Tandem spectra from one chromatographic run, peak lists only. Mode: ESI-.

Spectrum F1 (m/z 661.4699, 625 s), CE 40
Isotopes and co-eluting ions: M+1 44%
MID (5-20%):
110.9764, 130.9536, 217.1673, 259.8845, 335.7664, 364.9328, 535.4764
HIGH (20-50%):
133.0296, 175.0411, 217.0961, 217.1371, 300.9639
TOP (>50%):
217.1158, 301.0027, 661.4697

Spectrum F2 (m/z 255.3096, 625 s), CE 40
LOW (<5%):
255.1730, 255.1902, 255.2039
TOP (>50%):
255.2329

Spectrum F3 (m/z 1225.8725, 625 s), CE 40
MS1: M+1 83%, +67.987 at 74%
MID (5-20%):
324.1451, 503.1981, 601.4431
HIGH (20-50%):
215.0236, 215.0503, 300.9879, 323.2218
TOP (>50%):
255.2330, 533.4546

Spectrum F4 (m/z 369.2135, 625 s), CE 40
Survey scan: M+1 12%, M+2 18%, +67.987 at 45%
LOW (<5%):
85.8902, 132.9153, 138.9802, 164.9280, 200.1358, 300.2669, 328.9872
MID (5-20%):
255.2335, 300.9941, 311.2142, 323.3377
HIGH (20-50%):
216.1414, 313.2236
TOP (>50%):
341.2179, 369.2132

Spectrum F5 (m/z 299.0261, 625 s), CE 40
LOW (<5%):
98.9554, 108.0499, 126.8568, 152.9690, 225.0108, 297.2443
MID (5-20%):
79.9563, 149.0104, 208.9781, 266.9635, 278.9907
HIGH (20-50%):
150.9878
TOP (>50%):
253.2538, 282.9944, 299.0257

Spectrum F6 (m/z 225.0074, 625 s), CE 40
LOW (<5%):
179.0572
MID (5-20%):
74.9895, 149.0102, 150.9895, 151.0067, 157.0126, 204.9900
HIGH (20-50%):
89.0231, 214.9868
TOP (>50%):
208.9759, 225.0084

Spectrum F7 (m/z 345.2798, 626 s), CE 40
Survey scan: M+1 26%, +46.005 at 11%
LOW (<5%):
81.0336, 122.0375, 135.0458, 215.9274, 300.9996
MID (5-20%):
303.2697
TOP (>50%):
345.2799

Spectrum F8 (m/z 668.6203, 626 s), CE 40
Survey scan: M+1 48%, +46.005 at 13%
MID (5-20%):
72.0073, 100.8654, 236.0284, 255.2330, 323.3362
TOP (>50%):
300.9912, 668.6202

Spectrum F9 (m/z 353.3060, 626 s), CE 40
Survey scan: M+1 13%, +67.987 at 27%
LOW (<5%):
113.9255, 120.9618, 165.0374, 216.9462, 227.2876, 264.9911, 266.9907, 273.9839, 300.9681
MID (5-20%):
96.9596, 114.9342, 148.9577, 183.0139, 279.2725, 301.0015, 307.3044
TOP (>50%):
353.3059

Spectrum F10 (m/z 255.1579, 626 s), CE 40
LOW (<5%):
255.1722, 255.1887, 255.2041
TOP (>50%):
255.2330

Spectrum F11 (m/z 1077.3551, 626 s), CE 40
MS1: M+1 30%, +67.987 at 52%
MID (5-20%):
142.3882
HIGH (20-50%):
221.6660, 221.6875, 300.9408, 711.3685
TOP (>50%):
300.9989

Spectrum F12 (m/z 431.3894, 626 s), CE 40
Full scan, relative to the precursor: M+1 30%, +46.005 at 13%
LOW (<5%):
81.0336, 122.0375, 300.9767, 387.4066, 389.3791
TOP (>50%):
431.3895

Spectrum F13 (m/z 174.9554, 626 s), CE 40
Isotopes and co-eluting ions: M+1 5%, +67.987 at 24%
MID (5-20%):
160.9758, 174.9552
HIGH (20-50%):
118.9651
TOP (>50%):
146.9601

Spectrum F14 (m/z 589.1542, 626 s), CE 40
LOW (<5%):
146.9602, 384.9372
MID (5-20%):
174.9553, 180.9724, 301.0019, 385.1913
HIGH (20-50%):
316.9476
TOP (>50%):
112.9845, 248.9603

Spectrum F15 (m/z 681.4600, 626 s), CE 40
HIGH (20-50%):
253.2215, 383.3580, 384.3619, 497.3870
TOP (>50%):
300.9674, 301.0090, 337.3505, 338.3562

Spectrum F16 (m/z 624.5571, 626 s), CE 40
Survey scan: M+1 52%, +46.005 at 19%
MID (5-20%):
327.2958, 393.3633, 498.1538
HIGH (20-50%):
281.2863
TOP (>50%):
300.9701, 301.0139, 624.5618

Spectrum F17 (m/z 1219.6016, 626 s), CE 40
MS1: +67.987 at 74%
HIGH (20-50%):
848.9562
TOP (>50%):
255.2336, 300.9685, 301.0099

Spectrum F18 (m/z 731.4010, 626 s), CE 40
MID (5-20%):
113.0632, 162.8208, 247.7686
HIGH (20-50%):
180.9738, 248.9621, 255.2349, 323.2242, 385.1973, 459.2007
TOP (>50%):
112.9844, 301.0001

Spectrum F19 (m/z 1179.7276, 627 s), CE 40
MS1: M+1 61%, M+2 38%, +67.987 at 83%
MID (5-20%):
103.9214, 190.9542, 194.9338, 279.2347, 313.3164, 693.6307, 888.7432
HIGH (20-50%):
301.0231, 710.0885
TOP (>50%):
300.9807, 833.5318

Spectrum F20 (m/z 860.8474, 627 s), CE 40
HIGH (20-50%):
281.2521, 454.3183
TOP (>50%):
78.9583, 241.0140, 279.2362, 282.2549, 300.9740

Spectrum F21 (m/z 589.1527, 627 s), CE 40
LOW (<5%):
146.9603, 384.9363
MID (5-20%):
174.9553, 180.9725, 214.7692, 385.1908
HIGH (20-50%):
248.9605, 316.9482
TOP (>50%):
112.9845

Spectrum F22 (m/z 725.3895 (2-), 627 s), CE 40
LOW (<5%):
146.9598, 222.9995, 255.2056, 391.2249, 1231.9355
MID (5-20%):
112.9845, 152.9941, 174.9553, 241.0120, 248.9604, 316.9472, 385.1903, 453.1773, 709.4954
HIGH (20-50%):
171.1018, 255.2329, 300.9992
TOP (>50%):
725.3878

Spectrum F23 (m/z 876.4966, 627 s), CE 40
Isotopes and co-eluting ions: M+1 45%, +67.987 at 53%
HIGH (20-50%):
165.9556, 300.9418, 371.9569, 682.9715
TOP (>50%):
300.9947

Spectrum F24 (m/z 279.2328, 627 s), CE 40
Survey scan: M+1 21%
LOW (<5%):
59.0129, 190.9948, 211.0011, 218.9886, 231.0094, 238.9951, 258.9995, 261.2260
TOP (>50%):
279.2331

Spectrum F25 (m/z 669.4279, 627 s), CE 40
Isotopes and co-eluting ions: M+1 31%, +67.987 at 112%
MID (5-20%):
78.9584, 152.9960, 282.1689, 289.3326, 300.9650, 391.2306, 413.7457, 459.0748, 533.4633
HIGH (20-50%):
112.9857, 301.0063
TOP (>50%):
255.2327, 323.2205

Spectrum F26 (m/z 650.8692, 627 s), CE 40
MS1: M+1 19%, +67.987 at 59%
MID (5-20%):
76.9897, 77.9485, 93.9159, 174.9570, 448.6626, 649.2341
HIGH (20-50%):
300.9740
TOP (>50%):
215.1075, 215.1336

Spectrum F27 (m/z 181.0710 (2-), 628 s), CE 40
LOW (<5%):
181.0706
TOP (>50%):
112.9845

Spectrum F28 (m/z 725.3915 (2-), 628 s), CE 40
LOW (<5%):
221.6534, 254.7775, 300.9466, 453.1742
MID (5-20%):
152.9941, 174.9552, 221.6748, 222.9997, 241.0108, 248.9601, 301.0017, 316.9476, 385.1898, 391.2269
HIGH (20-50%):
112.9844, 171.1019, 255.2333
TOP (>50%):
725.3896

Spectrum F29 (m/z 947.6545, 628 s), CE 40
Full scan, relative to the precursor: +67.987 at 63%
MID (5-20%):
183.9825, 300.9700, 350.2381, 756.1293, 927.0704
HIGH (20-50%):
301.0098
TOP (>50%):
214.2356, 214.2618

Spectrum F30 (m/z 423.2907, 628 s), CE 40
LOW (<5%):
217.0884, 218.1171, 255.2329, 364.0012, 403.0077
MID (5-20%):
78.9581, 165.0558, 202.0638, 300.9707, 301.0123
HIGH (20-50%):
152.9951, 203.0710
TOP (>50%):
218.0945, 355.3221

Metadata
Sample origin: Triticum aestivum
Acquired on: Thermo Q Exactive HF-X Orbitrap
Method: negative polarity, C18
Extract: 80% methanol
Material: grain
Strain: Zhengmai 7698
Sample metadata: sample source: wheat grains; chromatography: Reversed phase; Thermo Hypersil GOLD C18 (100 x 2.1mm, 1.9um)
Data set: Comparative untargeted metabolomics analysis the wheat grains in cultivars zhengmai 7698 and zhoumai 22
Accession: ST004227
